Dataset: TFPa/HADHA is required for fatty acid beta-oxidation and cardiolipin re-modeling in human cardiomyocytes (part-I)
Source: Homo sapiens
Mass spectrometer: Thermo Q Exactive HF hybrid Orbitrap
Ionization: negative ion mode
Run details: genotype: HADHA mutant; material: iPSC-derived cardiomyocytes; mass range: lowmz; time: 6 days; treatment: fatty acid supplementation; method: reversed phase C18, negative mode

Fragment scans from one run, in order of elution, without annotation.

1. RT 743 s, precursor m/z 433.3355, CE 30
105.8616 158
304.2466 159
331.2690 999
373.3156 694

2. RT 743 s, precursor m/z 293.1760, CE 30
71.0125 54
96.9589 38
192.1152 38
193.1591 75
220.1465 388
221.1544 988
236.1052 999
249.1862 40
293.1780 341

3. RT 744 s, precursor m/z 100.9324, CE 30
99.9246 465
100.9324 999

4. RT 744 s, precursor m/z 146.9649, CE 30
72.6451 939
87.9198 981
97.5304 999

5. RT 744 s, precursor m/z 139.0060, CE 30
96.9589 999
139.0060 370

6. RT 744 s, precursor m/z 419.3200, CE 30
97.0648 343
105.7532 308
113.0596 439
140.6512 282
156.2811 291
193.4052 285
218.7088 999

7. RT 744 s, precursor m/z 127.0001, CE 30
105.0651 999

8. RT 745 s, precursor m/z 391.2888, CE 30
127.5911 115
153.3314 131
215.6303 608
331.2679 999
333.8925 133

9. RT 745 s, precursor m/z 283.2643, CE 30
70.8143 13
283.2643 999

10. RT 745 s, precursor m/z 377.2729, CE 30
78.5987 769
207.7776 827
220.6723 999
263.6241 882
281.4226 792
331.2755 905

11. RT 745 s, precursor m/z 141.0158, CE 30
98.9547 999
118.8959 898
127.6477 939

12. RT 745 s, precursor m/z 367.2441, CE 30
120.0786 637
220.2715 999
237.8808 543

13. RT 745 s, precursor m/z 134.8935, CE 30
99.9245 21
102.9439 9
108.0387 9
134.8936 999

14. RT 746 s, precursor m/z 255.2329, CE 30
255.1698 6
255.2329 999
255.2833 6
255.2976 9

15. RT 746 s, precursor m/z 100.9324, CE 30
83.9299 5
100.9324 999

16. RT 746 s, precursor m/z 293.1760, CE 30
71.0125 51
96.9588 51
192.1153 34
193.1590 95
220.1465 416
221.1544 999
236.1052 974
249.1853 46
293.1779 320

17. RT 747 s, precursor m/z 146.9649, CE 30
97.7778 999

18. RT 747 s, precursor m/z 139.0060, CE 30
96.9588 999
139.0059 359

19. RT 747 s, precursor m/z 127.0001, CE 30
98.5072 999

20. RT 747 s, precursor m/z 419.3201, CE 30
80.0434 494
90.0387 605
100.8003 582
113.0596 742
167.2710 501
220.6834 999

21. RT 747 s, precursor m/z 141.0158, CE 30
84.4422 999
105.7277 917
121.1794 838
132.9636 973

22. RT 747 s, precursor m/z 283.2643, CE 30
70.8142 12
283.2643 999

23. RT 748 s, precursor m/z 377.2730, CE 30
85.7658 727
86.4546 691
97.8798 584
99.0437 738
131.0518 627
188.6258 632
220.6854 999

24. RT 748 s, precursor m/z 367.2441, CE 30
214.8574 765
214.8824 999
237.9027 230

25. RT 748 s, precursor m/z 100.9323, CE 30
99.9246 423
100.9115 6
100.9324 999

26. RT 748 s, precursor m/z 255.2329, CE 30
255.1687 10
255.2329 999
255.2967 5
255.3145 8

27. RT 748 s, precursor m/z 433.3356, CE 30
116.9280 158
244.9767 194
331.2680 999
373.3136 637

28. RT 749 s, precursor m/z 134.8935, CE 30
134.8647 8
134.8936 999
135.0497 32

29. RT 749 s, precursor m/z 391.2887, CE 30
74.0235 166
135.6761 140
139.3220 145
219.4296 253
219.9673 154
331.2672 999

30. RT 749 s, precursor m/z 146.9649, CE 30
107.3834 776
110.7971 999
113.9716 992

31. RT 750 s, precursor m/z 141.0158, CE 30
73.6560 835
91.7336 778
98.9545 914
122.9179 999
139.0773 874

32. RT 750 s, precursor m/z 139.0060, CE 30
96.9589 999
139.0059 395

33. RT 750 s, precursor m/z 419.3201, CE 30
99.0441 923
113.0607 771
258.2099 999
316.1486 977

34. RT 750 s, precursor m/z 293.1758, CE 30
71.0126 57
192.1147 33
193.1587 69
220.1466 334
221.1543 947
236.1052 999
249.1852 38
293.1778 377

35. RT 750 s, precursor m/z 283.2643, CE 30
283.1910 9
283.2038 6
283.2643 999
283.3230 6
283.3401 8
283.3526 5

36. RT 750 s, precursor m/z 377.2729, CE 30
90.8792 551
96.0992 561
273.0674 616
345.1700 999

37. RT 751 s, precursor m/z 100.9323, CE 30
99.9246 437
100.9324 999

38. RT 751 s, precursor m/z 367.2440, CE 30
119.0968 952
365.0125 999

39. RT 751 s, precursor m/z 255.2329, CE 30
255.1683 11
255.2329 999
255.3159 7

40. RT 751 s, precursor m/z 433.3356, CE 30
174.9344 157
244.9761 332
245.1982 151
331.2673 831
358.3806 148
373.3140 999
